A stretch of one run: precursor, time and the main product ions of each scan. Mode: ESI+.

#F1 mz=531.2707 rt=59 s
207.064 / 100, 266.138 / 47, 221.081 / 14, 208.067 / 12, 267.142 / 9,
163.038 / 3

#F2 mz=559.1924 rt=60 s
188.070 / 100, 205.096 / 33, 189.072 / 13, 146.060 / 12, 159.089 / 6,
163.037 / 5, 144.083 / 4, 206.098 / 4

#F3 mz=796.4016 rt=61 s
266.138 / 100, 207.065 / 51, 280.154 / 21, 267.141 / 17, 221.079 / 7,
268.144 / 5, 163.039 / 4, 208.070 / 4

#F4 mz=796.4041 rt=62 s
266.138 / 100, 207.065 / 56, 280.153 / 17, 267.141 / 16, 221.082 / 10,
208.066 / 7, 163.039 / 5, 281.160 / 5, 268.142 / 3

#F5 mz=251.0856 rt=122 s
147.044 / 100, 191.070 / 88, 119.049 / 15, 148.048 / 12, 192.074 / 12,
98.973 / 3, 91.054 / 3, 158.991 / 3, 116.983 / 2, 147.002 / 2

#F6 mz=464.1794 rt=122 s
265.144 / 100, 339.109 / 75, 247.133 / 45, 449.177 / 35, 203.106 / 25,
363.112 / 23, 321.101 / 22, 287.124 / 22, 229.122 / 21, 175.075 / 20,
193.084 / 19, 340.112 / 18, 259.058 / 18, 381.123 / 17, 187.114 / 16,
266.148 / 16, 217.121 / 15, 135.078 / 14, 201.127 / 12, 211.110 / 12,
450.187 / 11, 305.136 / 10, 161.097 / 10, 163.039 / 10, 303.091 / 9,
153.017 / 9, 145.103 / 8, 159.082 / 8, 123.045 / 8, 175.113 / 8,
287.052 / 8, 305.066 / 8, 159.117 / 8, 123.084 / 8, 267.145 / 7,
195.028 / 7

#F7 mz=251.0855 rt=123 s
147.043 / 100, 191.069 / 80, 192.074 / 16, 119.050 / 12, 148.047 / 6,
98.976 / 3

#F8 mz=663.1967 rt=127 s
622.031 / 100, 483.155 / 26, 339.108 / 13, 623.033 / 7, 484.159 / 5,
381.121 / 5, 363.113 / 4, 163.038 / 4, 501.166 / 3, 540.005 / 3,
321.099 / 3, 340.115 / 2, 385.050 / 2

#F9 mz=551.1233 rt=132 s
163.039 / 100, 429.071 / 17, 411.060 / 14, 164.041 / 9, 145.028 / 7,
135.044 / 6, 393.052 / 6, 273.027 / 5, 374.075 / 5, 249.026 / 5,
405.070 / 5, 447.079 / 4, 231.018 / 3, 369.049 / 3, 387.060 / 3,
430.073 / 3, 412.062 / 2, 423.079 / 2, 203.022 / 2, 341.056 / 2

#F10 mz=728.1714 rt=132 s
377.084 / 100, 163.039 / 46, 378.087 / 13, 355.103 / 8, 374.077 / 6,
164.042 / 5, 585.113 / 4, 359.073 / 2, 551.123 / 2, 429.072 / 2,
215.052 / 2

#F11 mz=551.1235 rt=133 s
163.039 / 100, 429.071 / 14, 411.062 / 12, 164.041 / 10, 273.028 / 7,
135.043 / 6, 249.027 / 6, 393.051 / 5, 145.028 / 4, 405.073 / 4,
430.074 / 4, 231.017 / 3, 447.082 / 3, 255.020 / 3, 374.076 / 2,
237.005 / 2, 341.053 / 2

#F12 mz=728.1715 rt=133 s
377.085 / 100, 163.039 / 47, 378.088 / 13, 355.103 / 8, 374.076 / 6,
164.041 / 5, 585.113 / 4, 429.072 / 2, 215.052 / 2, 551.125 / 2

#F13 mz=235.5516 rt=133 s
163.038 / 100, 135.042 / 47, 145.027 / 24, 143.000 / 22, 161.010 / 21,
117.034 / 19, 231.018 / 17, 124.991 / 15, 185.012 / 15, 89.039 / 13,
203.023 / 11, 170.996 / 9, 136.047 / 9, 179.020 / 8, 187.028 / 8,
167.002 / 8, 207.019 / 8, 164.043 / 7, 205.037 / 6, 213.007 / 6,
189.002 / 6, 218.996 / 5

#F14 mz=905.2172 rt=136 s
163.038 / 100, 374.076 / 85, 551.124 / 69, 551.623 / 32, 747.144 / 26,
585.113 / 18, 552.127 / 13, 748.149 / 10, 375.080 / 10, 164.041 / 8,
411.059 / 5, 429.071 / 5, 586.116 / 4, 567.101 / 4, 383.081 / 4,
552.627 / 3, 749.150 / 3, 553.123 / 3, 603.125 / 2

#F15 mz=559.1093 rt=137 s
163.039 / 100, 409.023 / 17, 164.043 / 11, 135.043 / 11, 378.985 / 10,
410.026 / 7, 145.029 / 6, 427.031 / 6, 373.003 / 6, 391.011 / 4,
330.991 / 4, 411.026 / 4, 379.993 / 4, 363.014 / 4, 360.999 / 3,
117.033 / 3, 252.976 / 3, 377.082 / 3

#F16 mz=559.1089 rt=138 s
163.038 / 100, 409.020 / 19, 164.042 / 15, 410.024 / 6, 135.045 / 6,
252.977 / 6, 145.031 / 5, 378.991 / 4, 372.999 / 4, 302.998 / 3,
427.034 / 3, 377.079 / 3, 411.018 / 3, 329.004 / 3, 364.033 / 3,
363.014 / 2

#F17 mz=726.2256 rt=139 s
163.039 / 100, 377.085 / 95, 374.076 / 18, 355.103 / 14, 164.042 / 11,
585.112 / 9, 429.072 / 6, 551.125 / 6, 411.062 / 5, 378.089 / 4,
215.053 / 3, 359.075 / 3, 567.104 / 3, 586.117 / 3, 356.105 / 2,
405.072 / 2

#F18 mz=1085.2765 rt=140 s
377.084 / 100, 551.124 / 29, 163.038 / 21, 374.076 / 20, 378.088 / 16,
551.626 / 15, 552.127 / 6, 747.146 / 6, 375.078 / 3, 379.090 / 3,
585.116 / 3, 748.151 / 2, 552.631 / 2

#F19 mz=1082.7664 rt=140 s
377.085 / 100, 551.124 / 33, 374.076 / 22, 163.039 / 20, 551.626 / 19,
378.087 / 14, 747.143 / 6, 552.126 / 5, 585.114 / 3, 375.079 / 2,
748.149 / 2

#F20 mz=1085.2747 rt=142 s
377.084 / 100, 551.124 / 27, 374.076 / 22, 163.039 / 18, 378.089 / 18,
551.626 / 15, 747.145 / 7, 552.126 / 6, 585.116 / 4, 748.150 / 3,
379.088 / 3, 552.629 / 2

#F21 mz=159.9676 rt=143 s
89.039 / 100, 117.034 / 33, 135.042 / 32, 107.047 / 6, 63.026 / 5

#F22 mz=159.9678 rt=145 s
89.039 / 100, 135.044 / 33, 117.033 / 31, 105.043 / 11, 95.048 / 8,
107.048 / 5, 145.029 / 5

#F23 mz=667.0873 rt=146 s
622.026 / 100, 623.033 / 11, 540.006 / 10, 163.038 / 8, 621.955 / 5,
254.831 / 2, 387.399 / 2, 168.041 / 2, 58.949 / 2, 169.931 / 2,
547.314 / 2

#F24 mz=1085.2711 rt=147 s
377.084 / 100, 163.039 / 24, 378.089 / 17, 374.076 / 12, 551.125 / 10,
747.148 / 10, 551.626 / 6, 164.040 / 4, 748.147 / 3, 585.112 / 2,
379.089 / 2

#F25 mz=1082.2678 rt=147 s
377.085 / 100, 163.039 / 38, 378.089 / 16, 551.124 / 13, 374.077 / 11,
747.147 / 10, 355.105 / 6, 551.625 / 5, 748.143 / 5, 164.040 / 4,
585.117 / 2

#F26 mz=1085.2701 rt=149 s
377.084 / 100, 163.038 / 20, 378.087 / 14, 747.146 / 10, 374.077 / 7,
551.124 / 5, 551.627 / 4, 379.094 / 3, 355.102 / 3, 748.157 / 2,
552.131 / 2

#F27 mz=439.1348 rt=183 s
163.039 / 100, 97.040 / 16, 325.092 / 14, 164.043 / 10, 181.049 / 5,
115.051 / 4, 326.099 / 3, 185.043 / 2, 145.025 / 2, 307.081 / 2,
255.021 / 2

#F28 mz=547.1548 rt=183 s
163.038 / 100, 385.125 / 31, 165.065 / 19, 164.041 / 13, 211.071 / 10,
239.055 / 9, 367.114 / 7, 386.125 / 6, 245.065 / 5, 135.044 / 5,
106.029 / 5, 145.026 / 5, 193.061 / 4

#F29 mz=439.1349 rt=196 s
163.039 / 100, 97.040 / 15, 164.043 / 11, 135.042 / 5, 145.027 / 5,
307.087 / 4, 181.048 / 3, 325.091 / 2, 115.050 / 2

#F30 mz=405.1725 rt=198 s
405.173 / 100, 163.040 / 36, 112.048 / 9, 295.082 / 9, 164.042 / 5,
161.131 / 4

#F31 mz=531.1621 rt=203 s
163.039 / 100, 177.066 / 47, 135.055 / 15, 369.128 / 12, 106.029 / 12,
169.135 / 8, 164.041 / 8, 145.028 / 7, 229.069 / 7, 351.119 / 7,
195.076 / 5, 211.063 / 5, 197.130 / 5, 178.062 / 4, 230.077 / 2,
319.082 / 2, 370.135 / 2, 271.207 / 2, 182.080 / 2, 391.107 / 2,
209.084 / 2

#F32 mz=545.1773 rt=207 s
163.038 / 100, 106.029 / 30, 191.081 / 24, 383.143 / 19, 164.042 / 12,
365.137 / 9, 220.117 / 6, 145.028 / 5, 384.150 / 4, 135.044 / 4,
209.094 / 4, 337.094 / 4, 325.090 / 3, 202.110 / 3, 192.085 / 2,
399.114 / 2, 107.032 / 2, 343.146 / 2, 366.136 / 2

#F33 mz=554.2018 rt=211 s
207.065 / 100, 554.201 / 25, 163.038 / 19, 208.069 / 13, 140.066 / 6,
147.043 / 5, 495.125 / 3, 209.072 / 2, 325.093 / 2

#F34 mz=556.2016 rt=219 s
163.039 / 100, 202.106 / 22, 376.159 / 17, 164.041 / 13, 391.099 / 10,
325.091 / 9, 554.125 / 7, 394.173 / 7, 229.070 / 6, 184.099 / 6,
203.113 / 6, 377.161 / 5, 211.062 / 5, 319.078 / 4, 142.088 / 4,
538.198 / 4, 217.068 / 4, 358.153 / 3, 145.030 / 3, 174.105 / 3,
269.074 / 2, 553.201 / 2, 165.055 / 2, 311.054 / 2, 185.100 / 2,
379.101 / 2, 264.111 / 2, 135.047 / 2, 140.071 / 2, 392.107 / 2

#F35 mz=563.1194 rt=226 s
163.039 / 100, 230.041 / 26, 404.095 / 14, 164.042 / 8, 172.039 / 7,
319.081 / 7, 146.060 / 6, 145.029 / 6, 526.135 / 5, 135.043 / 4,
384.038 / 4, 411.060 / 4, 273.029 / 4, 429.069 / 4, 520.123 / 4,
540.089 / 3, 359.073 / 3, 453.070 / 3, 378.051 / 3, 358.088 / 3,
386.087 / 2, 309.051 / 2, 379.102 / 2, 148.039 / 2

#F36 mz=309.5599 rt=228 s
163.039 / 100, 135.043 / 36, 145.028 / 18, 222.008 / 13, 203.998 / 12,
240.018 / 8, 117.033 / 8, 143.001 / 7, 164.039 / 7, 238.035 / 7,
231.014 / 7, 249.029 / 6, 246.012 / 6, 203.023 / 5

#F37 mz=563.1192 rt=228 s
163.039 / 100, 207.065 / 78, 230.042 / 29, 404.097 / 16, 192.064 / 11,
146.057 / 9, 145.027 / 7, 238.072 / 6, 319.079 / 6, 164.044 / 6,
509.146 / 5, 148.042 / 5, 540.090 / 5, 359.071 / 4, 199.061 / 4,
266.107 / 4, 358.093 / 4, 135.042 / 3, 325.090 / 3, 548.108 / 3,
273.026 / 3, 411.063 / 3, 384.048 / 3, 147.064 / 3, 164.068 / 3,
219.105 / 3, 172.038 / 3, 386.096 / 3, 170.021 / 2, 240.090 / 2,
377.079 / 2, 165.045 / 2

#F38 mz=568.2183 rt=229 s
207.065 / 100, 568.218 / 20, 566.127 / 11, 208.068 / 11, 163.039 / 7,
230.041 / 3, 509.145 / 3, 266.142 / 2, 404.096 / 2

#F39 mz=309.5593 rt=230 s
163.038 / 100, 222.007 / 47, 135.044 / 27, 240.017 / 24, 145.029 / 22,
203.998 / 21, 238.037 / 9, 117.034 / 9, 164.043 / 8, 143.001 / 7,
237.007 / 6, 161.012 / 5, 266.032 / 5, 124.991 / 5, 273.029 / 5,
203.021 / 4, 223.014 / 4, 292.013 / 4, 290.032 / 4, 255.014 / 3,
146.061 / 3, 264.018 / 3, 241.023 / 3, 220.030 / 3, 170.998 / 3,
185.988 / 3, 231.017 / 3, 89.040 / 2, 169.017 / 2, 179.024 / 2,
116.986 / 2, 207.013 / 2, 202.019 / 2, 189.008 / 2, 187.027 / 2,
107.049 / 2

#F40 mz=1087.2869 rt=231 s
163.038 / 100, 526.135 / 39, 172.039 / 15, 164.043 / 12, 146.059 / 11,
527.138 / 11, 319.081 / 9, 508.126 / 7, 364.102 / 7, 220.117 / 7,
379.103 / 5, 563.122 / 4, 337.095 / 4, 528.143 / 3, 346.093 / 3,
563.620 / 2, 219.102 / 2, 509.128 / 2, 217.071 / 2

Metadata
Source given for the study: food metagenome
MS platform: maXis
Study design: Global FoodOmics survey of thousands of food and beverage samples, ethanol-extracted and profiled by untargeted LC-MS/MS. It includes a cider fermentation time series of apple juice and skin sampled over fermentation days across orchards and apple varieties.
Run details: material: food; extract: ethanol-water; method: C18 reverse phase, positive ESI, maXis Impact HD
Project: GFOP - Food - Plate1-26;28
Keywords: Food, Global FoodOmics, GFOP, Beverage
MassIVE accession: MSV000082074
